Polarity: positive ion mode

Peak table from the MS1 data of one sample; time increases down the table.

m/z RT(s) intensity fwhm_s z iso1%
145.924 5 2.8e1 5 - -
142.958 8 1.4e1 4 - -
135.943 12 1.1e1 4 - -
139.961 12 1.0e1 5 - -
117.934 13 2.2e1 10 - -
112.956 13 1.3e1 14 - -
186.957 14 3.3e1 3 - -
118.943 17 1.0e1 10 - -
142.961 19 1.5e1 5 - -
258.886 19 1.1e1 9 - -
145.930 20 3.2e1 15 - -
143.957 21 2.1e1 4 - -
186.959 21 2.5e1 4 - -
114.971 21 1.0e1 4 - -
117.935 22 2.3e1 9 - -
135.940 22 1.2e1 5 - -
182.961 23 1.4e1 8 - -
142.957 23 1.0e1 2 - -
139.968 24 1.0e1 7 - -
113.960 25 4.1e1 4 - -
186.950 27 3.4e1 5 - -
128.952 29 3.8e1 5 1 8
258.880 30 1.4e1 7 - -
130.965 30 5.3e1 37 - -
143.959 30 2.0e1 3 - -
112.958 31 1.1e1 6 - -
112.955 32 1.3e1 5 - -
117.935 34 2.6e1 8 - -
145.934 35 2.6e1 4 - -
128.948 37 3.9e1 6 - -
143.955 37 2.5e1 7 - -
117.931 39 1.5e1 6 - -
145.935 40 3.1e1 4 - -
146.164 41 4.1e1 4 - -
524.890 42 6.4e1 4 - -
526.887 42 5.8e1 4 - -
416.862 42 5.7e1 4 - -
674.819 42 4.9e1 3 - -
443.873 42 4.3e1 3 - -
450.891 42 4.1e1 3 - -
113.010 42 2.0e1 4 - -
110.315 42 1.5e1 2 - -
215.910 43 6.5e1 4 - -
557.845 43 4.8e1 3 - -
610.884 43 4.7e1 3 - -
613.863 43 4.7e1 3 - -
100.023 43 3.9e1 4 - -
755.842 43 3.2e1 3 - -
582.880 43 3.1e1 3 - -
222.905 43 3.0e1 3 - -
584.875 43 2.5e1 3 - -
682.809 43 2.1e1 3 - -
110.676 43 2.0e1 3 - -
469.905 43 1.2e1 2 - -
555.843 43 5.3e1 3 - -
263.930 43 4.5e1 4 - -
481.849 43 4.2e1 3 - -
558.836 43 4.0e1 3 - -
615.857 43 3.9e1 3 - -
556.851 43 3.8e1 4 - -
446.823 43 3.6e1 3 - -
152.036 43 2.8e1 4 - -
133.000 43 2.6e1 4 - -
599.811 43 2.3e1 3 - -
399.824 43 1.5e1 4 - -
874.761 43 1.3e1 4 - -
701.792 44 6.2e1 3 - -
285.890 44 3.5e1 4 - -
149.949 44 3.2e1 5 - -
153.031 44 1.9e1 4 - -
123.036 44 2.0e1 4 - -
196.874 50 3.3e1 3 - -
312.823 51 3.5e1 3 - -
214.053 51 5.6e1 3 - -
118.084 52 6.1e1 3 - -
120.066 52 4.9e1 4 - -
159.071 52 4.8e1 3 - -
222.982 52 2.2e1 2 - -
203.052 52 6.1e1 4 - -
175.113 53 2.9e1 4 - -
314.982 53 1.4e1 4 - -
886.245 56 2.7e1 3 - -
885.227 56 5.6e1 3 - -
259.080 56 4.7e1 3 - -
204.086 56 4.2e1 3 - -
115.038 56 3.1e1 2 - -
686.224 57 6.0e1 2 - -
514.121 57 4.3e1 4 - -
1054.296 57 3.4e1 3 2 76
883.239 57 6.6e1 3 - -
484.113 57 6.5e1 3 - -
448.161 57 6.4e1 5 - -
1750.023 57 5.9e1 4 2 129
558.076 57 5.8e1 3 - -
174.074 57 5.7e1 2 - -
696.716 57 4.6e1 4 - -
322.083 57 3.4e1 6 - -
1391.421 57 2.5e1 3 - -
106.048 57 2.5e1 5 - -
541.129 58 6.4e1 3 1 44
